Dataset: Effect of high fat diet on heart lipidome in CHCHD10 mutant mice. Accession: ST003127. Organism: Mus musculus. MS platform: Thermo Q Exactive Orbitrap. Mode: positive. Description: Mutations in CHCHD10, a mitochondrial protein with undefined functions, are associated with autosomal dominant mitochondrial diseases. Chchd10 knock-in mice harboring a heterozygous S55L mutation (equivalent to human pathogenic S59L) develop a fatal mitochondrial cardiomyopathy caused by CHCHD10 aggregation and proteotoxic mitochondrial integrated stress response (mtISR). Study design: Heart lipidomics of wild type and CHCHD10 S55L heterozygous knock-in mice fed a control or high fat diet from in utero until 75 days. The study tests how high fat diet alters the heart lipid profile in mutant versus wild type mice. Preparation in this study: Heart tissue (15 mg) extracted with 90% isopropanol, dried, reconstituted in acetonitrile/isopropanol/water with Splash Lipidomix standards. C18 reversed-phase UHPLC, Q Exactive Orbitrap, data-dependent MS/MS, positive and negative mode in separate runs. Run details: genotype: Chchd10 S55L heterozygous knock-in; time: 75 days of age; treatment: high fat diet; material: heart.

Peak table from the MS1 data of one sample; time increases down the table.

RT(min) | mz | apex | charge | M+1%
1.98 | 404.087 | 4.0e5 | - | -
1.98 | 636.914 | 4.0e5 | - | -
1.98 | 458.017 | 3.7e5 | - | -
1.98 | 306.188 | 3.7e5 | - | -
1.98 | 598.959 | 3.6e5 | - | -
1.98 | 370.968 | 3.5e5 | - | -
1.98 | 288.992 | 3.4e5 | - | -
1.98 | 549.979 | 3.3e5 | - | -
1.98 | 605.012 | 3.3e5 | - | -
1.98 | 545.029 | 3.2e5 | - | -
1.98 | 480.123 | 3.2e5 | - | -
1.98 | 326.947 | 3.2e5 | - | -
1.98 | 437.985 | 3.1e5 | - | -
1.98 | 674.870 | 3.1e5 | - | -
1.98 | 536.164 | 2.9e5 | - | -
1.98 | 454.039 | 2.8e5 | - | -
1.98 | 376.050 | 2.8e5 | - | -
1.98 | 545.075 | 2.8e5 | - | -
1.98 | 279.191 | 2.7e5 | - | -
1.98 | 529.871 | 2.5e5 | - | -
1.98 | 292.197 | 2.3e5 | - | -
1.98 | 730.027 | 2.3e5 | - | -
1.98 | 501.980 | 2.2e5 | - | -
1.98 | 484.862 | 2.2e5 | - | -
1.98 | 266.074 | 2.1e5 | - | -
1.98 | 332.096 | 2.1e5 | - | -
1.98 | 509.017 | 2.0e5 | - | -
1.98 | 475.941 | 2.0e5 | - | -
1.98 | 468.888 | 2.0e5 | - | -
1.98 | 390.259 | 1.9e5 | - | -
1.98 | 250.158 | 1.9e5 | - | -
1.98 | 295.046 | 1.8e5 | - | -
2.00 | 291.069 | 2.3e6 | 1 | 10
2.00 | 269.087 | 1.6e6 | 1 | 12
2.00 | 539.021 | 1.1e6 | - | -
2.00 | 251.036 | 1.0e6 | - | -
2.00 | 422.138 | 8.0e5 | - | -
2.00 | 344.999 | 5.2e5 | - | -
2.00 | 282.048 | 4.9e5 | - | -
2.00 | 501.065 | 3.8e5 | - | -
2.00 | 322.054 | 3.8e5 | - | -
2.00 | 315.142 | 3.7e5 | - | -
2.00 | 264.142 | 3.4e5 | - | -
2.00 | 426.069 | 3.2e5 | - | -
2.00 | 686.016 | 3.1e5 | - | -
2.00 | 629.313 | 3.0e5 | - | -
2.00 | 284.098 | 2.9e5 | - | -
2.00 | 525.285 | 2.9e5 | - | -
2.00 | 453.959 | 2.7e5 | - | -
2.00 | 541.018 | 2.7e5 | - | -
2.00 | 576.976 | 2.5e5 | - | -
2.00 | 507.120 | 2.3e5 | - | -
2.00 | 416.002 | 2.2e5 | - | -
2.00 | 420.061 | 2.1e5 | - | -
2.00 | 676.867 | 2.1e5 | - | -
2.00 | 410.142 | 2.0e5 | - | -
2.00 | 589.039 | 2.0e5 | - | -
2.02 | 400.157 | 1.2e6 | - | -
2.02 | 276.180 | 1.1e6 | 1 | 12
2.02 | 541.261 | 7.0e5 | 1 | 25
2.02 | 585.287 | 5.3e5 | - | -
2.02 | 438.112 | 3.9e5 | - | -
2.02 | 575.123 | 3.7e5 | - | -
2.02 | 599.547 | 3.1e5 | - | -
2.02 | 673.339 | 2.1e5 | - | -
2.04 | 453.208 | 1.2e6 | 1 | 29
2.04 | 520.332 | 1.1e6 | 1 | 26
2.04 | 497.235 | 9.1e5 | 1 | 34
2.04 | 564.358 | 6.3e5 | 1 | 50
2.04 | 608.384 | 4.6e5 | 1 | 30
2.04 | 300.277 | 3.4e5 | 2 | 43
2.04 | 652.410 | 2.6e5 | - | -
2.04 | 263.168 | 2.2e5 | - | -
2.04 | 269.100 | 2.0e5 | - | -
2.06 | 432.280 | 1.6e6 | 1 | 18
2.06 | 388.253 | 1.5e6 | - | -
2.06 | 476.306 | 1.4e6 | 1 | 24
2.06 | 365.156 | 1.2e6 | 1 | 17
2.06 | 409.182 | 1.2e6 | 1 | 26
2.06 | 371.227 | 4.3e5 | - | -
2.06 | 258.169 | 3.0e5 | - | -
2.06 | 443.081 | 2.3e5 | - | -
2.08 | 344.227 | 1.0e6 | 1 | 14
2.08 | 321.130 | 6.9e5 | 1 | 16
2.08 | 260.185 | 6.2e5 | - | -
2.08 | 300.201 | 4.4e5 | - | -
2.08 | 327.200 | 3.0e5 | - | -
2.08 | 302.195 | 2.8e5 | - | -
2.08 | 283.174 | 2.7e5 | - | -
2.08 | 415.253 | 2.5e5 | - | -
2.10 | 277.104 | 4.9e5 | - | -
2.12 | 304.211 | 2.7e6 | 1 | 15
2.12 | 298.096 | 7.6e5 | - | -
2.12 | 361.138 | 4.3e5 | 1 | 24
2.12 | 258.073 | 2.4e5 | - | -
2.20 | 602.373 | 2.4e5 | 1 | 24
2.22 | 310.201 | 5.6e5 | 1 | 20
2.22 | 286.201 | 4.8e5 | 1 | 19
2.22 | 558.348 | 2.1e5 | 1 | 25
2.22 | 330.227 | 2.1e5 | 1 | 21
2.24 | 514.321 | 2.2e5 | 1 | 25
2.28 | 288.216 | 3.1e5 | 1 | 18
2.30 | 615.403 | 3.0e5 | 1 | 38
2.34 | 332.242 | 4.0e6 | 1 | 18
2.40 | 399.144 | 6.6e5 | - | -
2.40 | 353.232 | 3.0e5 | 1 | 27
2.42 | 409.198 | 3.5e5 | 1 | 27
2.52 | 358.258 | 1.3e6 | 1 | 20
2.56 | 314.232 | 4.0e5 | 1 | 19
2.58 | 282.146 | 3.4e5 | 1 | 16
2.68 | 316.248 | 3.7e5 | 1 | 18
2.76 | 384.274 | 2.8e6 | 1 | 23
2.76 | 443.232 | 2.1e5 | 1 | 23
2.91 | 266.151 | 2.3e5 | 1 | 12
3.22 | 583.254 | 5.0e5 | - | -
3.22 | 416.257 | 3.1e5 | - | -
3.24 | 342.263 | 6.7e5 | 1 | 25
3.26 | 368.279 | 8.5e5 | 1 | 15
3.26 | 505.410 | 3.2e5 | - | -
3.26 | 491.394 | 2.7e5 | - | -
3.28 | 449.347 | 3.5e6 | 1 | 32
3.28 | 768.535 | 1.2e6 | 1 | 31
3.28 | 414.214 | 6.0e5 | - | -
3.28 | 435.332 | 3.6e5 | - | -
3.30 | 327.007 | 9.0e5 | - | -
3.30 | 394.268 | 7.8e5 | 1 | 25
3.32 | 329.004 | 8.7e5 | - | -
3.34 | 331.001 | 2.8e5 | - | -
3.38 | 412.304 | 2.8e6 | 1 | 29
3.46 | 344.279 | 1.7e6 | 1 | 22
3.54 | 583.254 | 1.6e6 | 1 | 36
3.56 | 343.295 | 4.3e5 | 1 | 22
3.56 | 301.284 | 2.3e5 | 1 | 19
3.68 | 288.252 | 2.3e6 | 1 | 16
3.74 | 425.148 | 5.8e5 | 1 | 23
3.74 | 409.174 | 2.9e5 | 1 | 17
3.76 | 387.192 | 2.3e6 | 1 | 21
3.76 | 432.250 | 1.1e6 | 1 | 23
3.76 | 488.313 | 3.3e5 | 1 | 32
3.91 | 370.294 | 3.3e6 | 1 | 22
3.91 | 394.295 | 2.7e5 | 1 | 25
3.95 | 304.299 | 2.0e5 | 1 | 20
3.97 | 539.254 | 2.7e5 | 1 | 26
4.13 | 493.374 | 9.3e5 | 1 | 30
4.13 | 479.358 | 2.2e5 | 1 | 29
4.15 | 392.253 | 1.3e6 | 1 | 20
4.17 | 396.310 | 1.1e6 | 1 | 26
4.27 | 583.254 | 6.0e5 | 1 | 38
4.32 | 478.321 | 1.5e6 | 1 | 38
4.32 | 570.282 | 5.2e5 | 1 | 33
4.42 | 440.336 | 2.8e6 | 1 | 28
4.44 | 361.273 | 1.1e6 | 1 | 27
4.44 | 643.284 | 4.8e5 | 1 | 35
4.44 | 603.292 | 2.9e5 | 1 | 36
4.44 | 464.336 | 2.8e5 | 1 | 31
4.46 | 621.302 | 8.5e5 | 1 | 30
4.46 | 280.263 | 3.2e5 | 1 | 21
4.46 | 298.273 | 2.3e5 | 1 | 20
4.50 | 437.373 | 3.6e5 | 1 | 29
4.62 | 490.352 | 2.8e5 | 1 | 35
4.73 | 518.323 | 3.9e5 | 1 | 26
4.77 | 310.235 | 1.9e6 | 1 | 17
4.77 | 396.310 | 1.0e6 | 1 | 24
4.77 | 326.209 | 2.3e5 | 1 | 20
4.81 | 567.286 | 3.4e5 | - | -
4.83 | 466.352 | 2.4e5 | 1 | 30
4.89 | 371.326 | 2.5e5 | 1 | 12
4.91 | 565.270 | 4.3e5 | 1 | 30
4.95 | 337.273 | 3.4e5 | 1 | 20
4.99 | 468.308 | 7.4e5 | 1 | 24
5.01 | 590.320 | 1.4e6 | 1 | 34
5.01 | 606.294 | 3.5e5 | 1 | 45
5.03 | 422.325 | 8.7e5 | 1 | 26
5.05 | 398.326 | 3.3e6 | 1 | 25
5.05 | 800.571 | 2.4e5 | 1 | 49
5.14 | 756.545 | 3.6e5 | 1 | 40
5.16 | 655.314 | 3.5e5 | 1 | 33
5.18 | 332.330 | 3.7e5 | 1 | 28
5.18 | 258.278 | 2.3e5 | 1 | 20
5.20 | 712.519 | 6.1e5 | 1 | 38
5.20 | 340.320 | 2.0e5 | 1 | 27
5.22 | 606.294 | 3.2e5 | 1 | 37
5.24 | 566.320 | 2.6e6 | 1 | 30
5.24 | 548.273 | 1.8e6 | 1 | 32
5.24 | 582.294 | 1.0e6 | 1 | 34
5.24 | 385.273 | 5.5e5 | 1 | 42
5.24 | 570.255 | 4.6e5 | 1 | 38
5.24 | 564.247 | 3.0e5 | 1 | 26
5.26 | 596.333 | 1.4e6 | 1 | 35
5.26 | 668.493 | 7.4e5 | 1 | 42
5.28 | 495.326 | 4.0e5 | 1 | 23
5.28 | 670.324 | 2.3e5 | - | -
5.30 | 444.357 | 7.1e5 | 1 | 19
5.30 | 567.285 | 4.8e5 | - | -
5.30 | 710.503 | 2.1e5 | 1 | 37
5.32 | 424.341 | 4.7e6 | 1 | 24
5.34 | 494.323 | 1.6e6 | - | -
5.34 | 624.466 | 8.1e5 | 1 | 33
5.34 | 502.326 | 3.2e5 | 1 | 44
5.34 | 610.308 | 3.1e5 | 1 | 29
5.34 | 604.290 | 2.2e5 | - | -
5.34 | 613.326 | 2.2e5 | - | -
5.34 | 486.378 | 2.1e5 | 1 | 20
5.36 | 558.294 | 1.8e6 | 1 | 29
5.36 | 627.298 | 3.4e5 | - | -
5.36 | 662.279 | 2.4e5 | 1 | 50
5.36 | 295.226 | 2.3e5 | - | -
5.36 | 408.248 | 2.3e5 | - | -
5.36 | 318.299 | 2.2e5 | - | -
5.37 | 512.334 | 3.3e5 | 1 | 36
5.37 | 666.477 | 2.3e5 | 1 | 47
5.37 | 386.325 | 1.9e5 | - | -
5.39 | 570.354 | 4.3e6 | 1 | 33
5.39 | 580.440 | 7.0e5 | 1 | 30
5.39 | 399.249 | 5.2e5 | 1 | 15
5.39 | 592.336 | 3.2e5 | 1 | 29
5.39 | 492.367 | 3.0e5 | 1 | 41
5.41 | 366.336 | 3.5e5 | - | -
5.41 | 610.348 | 2.9e5 | - | -
5.43 | 524.273 | 1.2e6 | 1 | 35
5.43 | 572.333 | 9.7e5 | 1 | 33
5.43 | 361.273 | 5.1e5 | 1 | 22
5.43 | 546.256 | 3.8e5 | 1 | 30
5.43 | 279.158 | 2.6e5 | 1 | 15
5.43 | 622.451 | 2.5e5 | 1 | 41
5.43 | 452.276 | 1.8e5 | 1 | 27
5.45 | 554.286 | 2.2e6 | 1 | 31
5.45 | 536.415 | 4.1e5 | 1 | 32
5.45 | 576.268 | 3.8e5 | 1 | 35
5.49 | 338.229 | 3.6e5 | 1 | 19
5.49 | 639.342 | 3.4e5 | 1 | 36
5.49 | 316.247 | 2.7e5 | 1 | 18
5.51 | 282.278 | 3.0e6 | 1 | 20
5.51 | 655.314 | 4.3e5 | 1 | 31
5.53 | 834.598 | 4.1e6 | - | -
5.53 | 810.598 | 3.6e6 | 1 | 52
5.53 | 806.567 | 2.1e6 | - | -
5.53 | 300.289 | 2.0e6 | 1 | 19
5.53 | 758.567 | 1.9e6 | - | -
5.53 | 788.613 | 1.8e6 | - | -
5.53 | 808.582 | 1.5e6 | - | -
5.53 | 783.570 | 1.1e6 | - | -
5.53 | 787.601 | 1.0e6 | - | -
5.53 | 593.300 | 4.0e5 | 1 | 35
5.53 | 376.258 | 3.4e5 | - | -
5.53 | 850.782 | 3.4e5 | 1 | 38
5.53 | 477.379 | 3.0e5 | - | -
5.53 | 393.285 | 2.6e5 | - | -
5.53 | 848.767 | 2.6e5 | - | -
5.53 | 534.398 | 2.4e5 | - | -
5.53 | 634.539 | 2.3e5 | - | -
5.53 | 766.530 | 2.2e5 | 1 | 50
5.53 | 878.812 | 2.2e5 | 1 | 46
5.53 | 790.536 | 1.8e5 | - | -
5.55 | 468.367 | 4.0e6 | 1 | 31
5.55 | 478.292 | 2.9e6 | 1 | 26
5.55 | 558.294 | 1.7e6 | 1 | 27
5.55 | 500.273 | 6.1e5 | 1 | 25
5.55 | 876.798 | 5.1e5 | - | -
5.55 | 337.273 | 4.4e5 | 1 | 21
5.55 | 830.567 | 4.1e5 | - | -
5.55 | 902.814 | 3.5e5 | 1 | 64
5.55 | 548.333 | 2.5e5 | 1 | 41
5.55 | 904.828 | 2.3e5 | 1 | 42
5.55 | 303.231 | 2.3e5 | - | -
5.55 | 900.798 | 2.0e5 | 1 | 57
5.57 | 528.307 | 7.9e5 | 1 | 28
5.57 | 470.385 | 5.6e5 | - | -
5.57 | 430.352 | 3.0e5 | 1 | 21
5.57 | 586.348 | 2.9e5 | 1 | 35
5.57 | 502.327 | 2.5e5 | - | -
5.57 | 604.290 | 2.4e5 | - | -
5.57 | 627.298 | 2.4e5 | 1 | 36
5.57 | 662.279 | 2.3e5 | - | -
5.57 | 598.348 | 2.3e5 | - | -
5.57 | 290.268 | 1.9e5 | - | -
5.61 | 530.286 | 1.0e6 | 1 | 25
5.61 | 450.357 | 4.5e5 | 1 | 33
5.63 | 398.325 | 3.9e6 | 1 | 25
5.63 | 284.330 | 3.1e6 | 1 | 19
5.63 | 482.323 | 8.6e5 | 1 | 24
5.63 | 569.301 | 7.2e5 | 1 | 26
5.63 | 591.282 | 1.9e5 | 1 | 24
5.65 | 385.177 | 2.2e5 | 1 | 33
5.67 | 546.354 | 4.2e6 | 1 | 34
5.67 | 581.307 | 2.1e5 | 1 | 27
5.69 | 570.354 | 3.1e6 | 1 | 34
5.69 | 592.336 | 2.2e5 | 1 | 31
5.72 | 562.349 | 6.5e5 | 1 | 27
5.72 | 479.295 | 5.9e5 | 1 | 18
5.74 | 339.288 | 6.4e5 | 1 | 25
5.76 | 645.332 | 5.2e5 | 1 | 37
5.76 | 533.284 | 2.6e5 | - | -
5.76 | 556.302 | 2.4e5 | 1 | 29
5.76 | 596.370 | 2.0e5 | 1 | 36
5.76 | 664.428 | 1.9e5 | 1 | 37
5.80 | 515.383 | 4.9e5 | 1 | 31
5.80 | 485.286 | 4.3e5 | 1 | 25
5.80 | 467.276 | 3.9e5 | 1 | 27
5.80 | 507.269 | 3.9e5 | 1 | 27
5.80 | 313.273 | 3.5e5 | 1 | 22
5.80 | 756.545 | 2.8e5 | 1 | 45
5.80 | 508.339 | 2.8e5 | 1 | 27
5.80 | 782.567 | 2.1e5 | - | -
5.82 | 302.305 | 9.8e5 | 1 | 19
5.82 | 595.316 | 2.9e5 | 1 | 34
5.84 | 284.294 | 2.5e5 | 1 | 19
5.86 | 712.519 | 3.6e5 | 1 | 45
5.88 | 528.308 | 1.0e6 | 1 | 29
5.88 | 550.289 | 2.1e5 | 1 | 43
5.92 | 668.493 | 5.3e5 | 1 | 35
5.92 | 342.336 | 4.4e5 | 1 | 23
5.92 | 476.372 | 3.0e5 | 1 | 41
5.94 | 518.321 | 1.3e6 | 1 | 26
5.94 | 270.315 | 1.2e6 | 1 | 20
5.94 | 534.294 | 2.5e5 | 1 | 24
5.96 | 776.571 | 2.0e5 | 1 | 34
5.96 | 319.224 | 1.9e5 | - | -
5.98 | 450.357 | 1.7e6 | 1 | 30
5.98 | 256.299 | 6.0e5 | 1 | 21
5.98 | 624.466 | 4.0e5 | 1 | 46
5.98 | 621.332 | 2.2e5 | 1 | 35
6.00 | 572.370 | 1.8e6 | 1 | 32
6.00 | 732.545 | 3.0e5 | 1 | 51
6.00 | 483.285 | 2.2e5 | - | -
6.04 | 368.351 | 9.6e5 | 1 | 28
6.04 | 360.361 | 2.1e5 | - | -
6.04 | 556.302 | 1.9e5 | - | -
6.06 | 580.440 | 4.7e5 | 1 | 36
6.06 | 688.519 | 4.1e5 | 1 | 39
6.08 | 629.314 | 3.7e5 | - | -
6.08 | 393.297 | 2.8e5 | - | -
6.10 | 551.380 | 1.3e6 | - | -
6.10 | 746.560 | 2.2e5 | - | -
6.12 | 561.313 | 5.6e5 | - | -
6.12 | 536.414 | 3.9e5 | - | -
6.14 | 1039.666 | 7.2e5 | - | -
6.14 | 399.357 | 5.2e5 | - | -
6.14 | 644.492 | 4.8e5 | - | -
6.14 | 462.297 | 3.7e5 | - | -
6.16 | 478.326 | 1.4e6 | - | -
6.16 | 586.307 | 1.3e6 | 1 | 17
6.16 | 1017.685 | 1.2e6 | 1 | 67
6.16 | 580.359 | 5.1e5 | 1 | 59
6.16 | 1029.624 | 5.1e5 | - | -
6.16 | 651.443 | 5.0e5 | - | -
6.16 | 1098.627 | 4.2e5 | - | -
6.16 | 515.312 | 4.0e5 | - | -
6.16 | 598.264 | 3.3e5 | - | -
6.16 | 459.247 | 1.9e5 | - | -
6.18 | 1013.651 | 4.3e6 | 1 | 57
6.18 | 603.298 | 1.2e6 | 1 | 49
6.18 | 580.291 | 6.6e5 | 1 | 26
6.18 | 619.271 | 5.4e5 | - | -
6.18 | 597.281 | 3.9e5 | - | -
6.18 | 576.279 | 3.7e5 | - | -
6.18 | 454.291 | 3.7e5 | - | -
6.20 | 638.278 | 7.2e5 | - | -
6.20 | 595.378 | 3.5e5 | - | -
6.20 | 414.357 | 3.1e5 | - | -
6.22 | 530.323 | 5.9e5 | - | -
6.24 | 600.466 | 9.2e5 | - | -
6.26 | 1024.728 | 4.7e6 | 1 | 46
6.26 | 1046.711 | 2.0e6 | 1 | 66
6.26 | 806.566 | 1.1e6 | 1 | 41
6.26 | 594.374 | 7.6e5 | - | -
6.26 | 760.581 | 7.2e5 | - | -
6.27 | 613.350 | 8.0e5 | 1 | 16
6.27 | 438.378 | 5.2e5 | - | -
6.29 | 548.369 | 3.2e6 | 1 | 34
6.29 | 1050.744 | 2.9e6 | 1 | 57
6.29 | 1072.726 | 1.5e6 | 1 | 58
6.29 | 619.366 | 1.3e6 | 1 | 38
6.29 | 346.332 | 1.2e6 | - | -
6.29 | 1056.781 | 1.2e6 | - | -
6.29 | 636.356 | 1.2e6 | 1 | 41
6.29 | 527.385 | 1.1e6 | - | -
6.29 | 556.440 | 1.0e6 | - | -
6.29 | 684.503 | 6.1e5 | - | -
6.29 | 1095.743 | 5.2e5 | - | -
6.29 | 550.350 | 4.3e5 | - | -
6.29 | 1015.740 | 3.6e5 | - | -
6.31 | 560.309 | 2.0e6 | 1 | 26
6.31 | 511.387 | 1.1e6 | - | -
6.31 | 566.347 | 7.7e5 | - | -
6.31 | 671.336 | 7.2e5 | - | -
6.31 | 595.315 | 5.2e5 | 1 | 23
6.31 | 652.330 | 3.8e5 | - | -
6.33 | 286.309 | 1.1e6 | 1 | 16
6.33 | 570.353 | 6.1e5 | - | -
6.33 | 509.301 | 4.7e5 | - | -
6.33 | 357.256 | 3.5e5 | - | -
6.33 | 587.452 | 2.7e5 | - | -
6.33 | 609.338 | 2.5e5 | - | -
6.33 | 692.307 | 1.8e5 | - | -
6.35 | 1004.663 | 3.8e5 | - | -
6.35 | 629.314 | 2.2e5 | - | -
6.37 | 476.273 | 1.9e6 | 1 | 27
6.37 | 445.119 | 3.4e5 | 1 | 45
6.37 | 480.156 | 2.9e5 | 1 | 38
